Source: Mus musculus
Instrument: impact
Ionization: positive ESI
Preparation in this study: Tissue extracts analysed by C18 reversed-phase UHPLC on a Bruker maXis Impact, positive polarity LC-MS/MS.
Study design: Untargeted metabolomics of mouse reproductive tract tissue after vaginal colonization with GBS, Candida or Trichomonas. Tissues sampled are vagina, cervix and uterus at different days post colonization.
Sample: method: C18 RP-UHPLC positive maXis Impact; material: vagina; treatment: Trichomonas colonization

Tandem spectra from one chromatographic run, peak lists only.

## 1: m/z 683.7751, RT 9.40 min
tall, 50-100% | 311.2917 683.7780 297.2758
medium, 15-50% | 283.2599 312.2956
short, 0-15% | 298.2789 184.0707 398.3533

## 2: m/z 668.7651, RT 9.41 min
tall, 50-100% | 668.7653 311.2903 283.2611
short, 0-15% | 284.2653 312.2980 666.4230 309.2749 297.2761 447.3050

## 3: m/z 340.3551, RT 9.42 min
tall, 50-100% | 340.3541
medium, 15-50% | 88.0739
short, 0-15% | 338.3407 184.0706

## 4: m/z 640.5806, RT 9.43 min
tall, 50-100% | 283.2604
medium, 15-50% | 640.5785 311.2918 255.2305 284.2628
short, 0-15% | 312.2943 256.2353

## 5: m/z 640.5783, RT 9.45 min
tall, 50-100% | 283.2609
medium, 15-50% | 255.2300 640.5775 311.2920 284.2647
short, 0-15% | 312.2938 256.2304

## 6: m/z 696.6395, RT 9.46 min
tall, 50-100% | 311.2914 184.0722
medium, 15-50% | 696.6406 312.2955
short, 0-15% | 693.1098 693.4423 571.3663 693.7719 309.2771 630.4363 337.2737 311.2314 104.1068

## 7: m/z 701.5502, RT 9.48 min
tall, 50-100% | 184.0714
short, 0-15% | 185.0758 226.9492 311.2898 312.2941

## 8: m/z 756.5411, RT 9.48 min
tall, 50-100% | 184.0719
short, 0-15% | 146.9801 756.5394 185.0743 697.4705

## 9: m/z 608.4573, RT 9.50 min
tall, 50-100% | 184.0720
medium, 15-50% | 608.4569 104.1058
short, 0-15% | 185.0740 590.4493 258.1067 425.3962 605.3965 283.2612 282.2839 591.4509

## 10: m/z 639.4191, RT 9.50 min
tall, 50-100% | 283.2597 639.4167
medium, 15-50% | 311.2908 255.2300
short, 0-15% | 284.2644 256.2303 312.2973

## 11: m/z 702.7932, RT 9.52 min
tall, 50-100% | 184.0718
medium, 15-50% | 702.7889
short, 0-15% | 226.9505 185.0749

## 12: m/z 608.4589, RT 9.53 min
tall, 50-100% | 184.0713
medium, 15-50% | 608.4556 104.1057
short, 0-15% | 425.3927 590.4424 283.2603 185.0737 605.3925 258.1080 124.9993

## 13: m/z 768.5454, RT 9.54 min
tall, 50-100% | 184.0711 627.5252
medium, 15-50% | 628.5293 341.3021 707.4902 766.5592
short, 0-15% | 146.9800 766.4958 708.4937 766.1589 629.5281 561.5157 203.1772 766.8298 330.2742 226.9480 124.9990 342.3050 185.0725 583.4962 119.0838 709.5029

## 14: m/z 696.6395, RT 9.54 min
tall, 50-100% | 311.2901
medium, 15-50% | 696.6396 184.0713 312.2939
short, 0-15% | 630.4428 694.6219 673.7712 673.4374 571.3693 309.2772 674.1123

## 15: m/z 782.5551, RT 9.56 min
tall, 50-100% | 184.0713
medium, 15-50% | 146.9800 782.5541 780.5391 723.4827
short, 0-15% | 599.4922 597.4782 721.4645 577.5101 724.4832 575.4948 780.8388 722.4719 600.4954 185.0741 598.4810 578.5137 86.0948

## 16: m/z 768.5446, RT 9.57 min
tall, 50-100% | 627.5251 184.0716
medium, 15-50% | 628.5304 341.3015 766.4980 707.4891 766.5598 766.1592 766.8312
short, 0-15% | 146.9799 342.3059 629.5301 708.4872 561.5119 203.1748 330.2768 583.4937 226.9472 185.0770 95.0851 86.0969 361.2673 267.2672 709.5016 133.0994 91.0533 766.4316

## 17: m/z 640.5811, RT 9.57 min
tall, 50-100% | 283.2597
medium, 15-50% | 311.2898 255.2290 640.5784 284.2639
short, 0-15% | 312.2951 256.2344 265.1039

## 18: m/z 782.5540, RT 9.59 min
tall, 50-100% | 184.0711 146.9799
medium, 15-50% | 782.5552 780.5403 721.4656 723.4828 599.4901 597.4771
short, 0-15% | 577.5113 722.4730 598.4781 575.4924 724.4859 780.8386 86.0954 600.4920 185.0750 576.5016 578.5159 164.9907 725.4863

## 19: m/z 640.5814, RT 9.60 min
tall, 50-100% | 283.2603
medium, 15-50% | 311.2897 255.2292 640.5784 284.2635
short, 0-15% | 312.2937 256.2344 285.2676

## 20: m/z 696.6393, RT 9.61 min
tall, 50-100% | 311.2901
medium, 15-50% | 696.6417 312.2933 184.0708
short, 0-15% | 694.6270 313.2984 673.4296 673.7716 309.2755 571.3676

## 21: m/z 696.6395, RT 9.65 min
tall, 50-100% | 311.2911
medium, 15-50% | 312.2933 696.6373
short, 0-15% | 184.0708 673.7720 673.4451 309.2780

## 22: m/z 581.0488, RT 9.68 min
tall, 50-100% | 164.9179
medium, 15-50% | 581.0470 142.9359
short, 0-15% | 166.9154

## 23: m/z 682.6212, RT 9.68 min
tall, 50-100% | 311.2898 297.2733
medium, 15-50% | 682.6264 283.2583 312.2964 659.0927 658.7651
short, 0-15% | 679.4458 298.2811 142.9371 659.4296 145.0989 659.7690 325.3046

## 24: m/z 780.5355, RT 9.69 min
tall, 50-100% | 146.9791 184.0703 780.5340
medium, 15-50% | 597.4741 721.4636 599.4882 723.4769 575.4912 722.4695
short, 0-15% | 598.4782 577.5057 86.0953 724.4836 576.4962 600.4937 164.9897 185.0744 578.5154 465.2252 232.9043 239.2323 386.2735 441.2269 385.2673

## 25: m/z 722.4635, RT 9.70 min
tall, 50-100% | 722.4652 184.0696
short, 0-15% | 146.9811 578.5168 540.4638 664.4504 164.9183 339.2831 720.5859 665.4592 719.4505 720.4518

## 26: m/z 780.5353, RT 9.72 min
tall, 50-100% | 146.9792 184.0706 780.5367
medium, 15-50% | 597.4744 721.4641 599.4890 723.4772 722.4658 575.4921 577.5100
short, 0-15% | 598.4788 86.0944 164.9891 576.4968 600.4932 724.4802 578.5132 185.0724 265.2482 778.5139

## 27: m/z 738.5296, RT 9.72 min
tall, 50-100% | 738.5340 184.0702
medium, 15-50% | 736.8079 597.4795
short, 0-15% | 598.4846 311.2524 735.5551 185.0742 599.4786 736.5498 86.0964 577.5107 101.0683 736.4932 146.9820 137.1289

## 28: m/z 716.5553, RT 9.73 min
tall, 50-100% | 264.2632
medium, 15-50% | 184.0709 252.2643 518.4872 164.9175 577.5069 265.2691 536.4923 232.9050 519.4894
short, 0-15% | 282.2782 692.7816 537.4932 578.5172 506.4829 520.4961 698.5500 693.1170 507.4814 339.2863 109.1004 693.4477 142.9362 272.2531 253.2673 247.2407 266.2686 713.5168

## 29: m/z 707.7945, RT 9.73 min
tall, 50-100% | 707.7911 184.0700
medium, 15-50% | 528.4654 652.4537
short, 0-15% | 311.2906 705.4464 146.9790 653.4655 569.4603 164.9220 347.1959

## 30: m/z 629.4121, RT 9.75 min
tall, 50-100% | 629.4088
medium, 15-50% | 571.3602
short, 0-15% | 104.1061 572.3641 283.2552 146.9805 226.9458 284.2651 627.8934 158.9595 90.9756

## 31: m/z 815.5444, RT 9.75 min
tall, 50-100% | 815.5469
medium, 15-50% | 184.0703
short, 0-15% | 207.9943 812.5072 629.5329 813.5036 146.9804 185.0740 164.0059 627.5309 812.5986 630.5374 628.5283 605.5482 755.4877 124.9977 341.2997 606.5359 117.0893

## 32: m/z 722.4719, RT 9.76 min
tall, 50-100% | 722.4675 184.0707
medium, 15-50% | 578.5138
short, 0-15% | 664.4532 540.4663 95.0842 185.0760 337.2694 719.7766 678.4416 665.4676 579.5123

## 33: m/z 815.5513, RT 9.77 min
tall, 50-100% | 815.5445
medium, 15-50% | 184.0708
short, 0-15% | 207.9961 812.5027 629.5411 185.0721 813.4996 812.6000 627.5206 389.2451 186.0774 120.9640 628.5290 755.4979 605.5347 630.5264 756.4854 769.4579 226.9490

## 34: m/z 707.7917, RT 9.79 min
tall, 50-100% | 707.7928
medium, 15-50% | 184.0701 311.2891 528.4658
short, 0-15% | 652.4542 164.9162 653.4540 705.5577 529.4720 705.1064 185.0743 705.4651

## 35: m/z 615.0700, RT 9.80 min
tall, 50-100% | 615.0698
short, 0-15% | 612.4059 611.9140 158.9648 283.2588

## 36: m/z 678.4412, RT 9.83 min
tall, 50-100% | 678.4415
medium, 15-50% | 311.2908 297.2743
short, 0-15% | 283.2581 675.4221 142.9370 675.4888 675.7476 659.0827 184.0714 398.3531

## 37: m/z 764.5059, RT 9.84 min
tall, 50-100% | 184.0707
medium, 15-50% | 623.4908 624.4962 627.5200
short, 0-15% | 185.0740 337.2683 761.5764 707.4916 762.4880 146.9791 628.5267 330.2737 341.2976 625.4998 186.0737 338.2750 164.0052 203.1794 761.4857

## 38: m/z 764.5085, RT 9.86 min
tall, 50-100% | 184.0706
medium, 15-50% | 623.4939 624.4938
short, 0-15% | 337.2677 185.0739 627.5239 761.5736 707.4855 762.4834 625.4941 203.1772 124.9976 341.3016 186.0748 146.9796 762.5755 628.5219

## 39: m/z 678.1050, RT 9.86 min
tall, 50-100% | 678.1069
medium, 15-50% | 311.2909
short, 0-15% | 297.2733 675.4186 283.2581 184.0718 676.5919 675.9228 675.4964 675.6744 674.4228 674.4933 676.4120

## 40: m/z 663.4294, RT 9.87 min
tall, 50-100% | 663.4318
medium, 15-50% | 660.4117
short, 0-15% | 283.2582 661.4524 661.4042 311.2881 226.9493 158.9622 659.7600 380.2446

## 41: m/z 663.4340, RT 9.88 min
tall, 50-100% | 663.4350
short, 0-15% | 311.2882 283.2572 660.4134 226.9509 661.4312 158.9598 660.6774 265.9594 502.4911

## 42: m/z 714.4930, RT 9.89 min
tall, 50-100% | 573.4785 184.0708
medium, 15-50% | 574.4827 577.5074
short, 0-15% | 652.4628 693.1172 528.4615 529.4753 711.5272 712.5375 711.4318 311.2916 164.9187 232.9062 575.4835 146.9808 712.1322 237.2178 693.4539 675.4268 712.4704 263.2365 692.7902 306.2749 312.2900 184.0442 712.8133 164.0049

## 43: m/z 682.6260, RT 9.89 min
tall, 50-100% | 311.2891 297.2744 682.6233
medium, 15-50% | 283.2598 312.2913 298.2768 679.1104 679.4489
short, 0-15% | 678.7762 663.4346 264.2677 680.4219 284.2664 679.7890 184.0685 680.7529 664.0920 680.0984

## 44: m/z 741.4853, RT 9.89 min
tall, 50-100% | 184.0702 741.4844 682.4623
medium, 15-50% | 558.4766 603.5282 683.4683 164.0066 597.4769 559.4816
short, 0-15% | 598.4805 599.4916 120.9649 604.5326 684.4812 697.4715 738.5041 135.1137 146.9764 226.9447 560.4929 577.5122 185.0772 121.0986 739.1263 739.4965 693.1080

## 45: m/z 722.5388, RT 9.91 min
tall, 50-100% | 184.0707 722.5416
short, 0-15% | 185.0733 719.5557 578.5118

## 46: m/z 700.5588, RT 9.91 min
tall, 50-100% | 264.2650
medium, 15-50% | 311.2897 312.2926 265.2676 282.2733
short, 0-15% | 520.5007 184.0709 697.6400 226.9475 252.2652 682.5471 698.6466 502.4875 678.1041 283.2766 521.5005 683.5497 678.4455 503.4885

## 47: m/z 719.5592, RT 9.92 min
tall, 50-100% | 184.0706
short, 0-15% | 577.5073 578.5122 185.0715 719.5525 716.7884 124.9980

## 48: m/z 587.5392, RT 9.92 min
tall, 50-100% | 587.5381
medium, 15-50% | 585.7200 585.3842
short, 0-15% | 585.4623

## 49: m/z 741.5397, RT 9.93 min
tall, 50-100% | 184.0709 682.4699 558.4771
medium, 15-50% | 741.5311 603.5205 683.4727 559.4749 164.0050 604.5302
short, 0-15% | 697.4716 605.5374 146.9782 597.4758 739.1440 599.4902 560.4917 682.3653 601.4962 120.9627 684.4607 577.5084 600.4924 145.1000 226.9488

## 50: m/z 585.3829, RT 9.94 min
tall, 50-100% | 585.3823
short, 0-15% | 90.9743

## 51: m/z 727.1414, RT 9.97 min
tall, 50-100% | 727.1432
medium, 15-50% | 184.0704
short, 0-15% | 723.5408 339.2852 337.2726 724.5323 685.4236 725.5439 216.9200 363.2748 724.1237 589.5406 97.1040 320.8599 724.4539
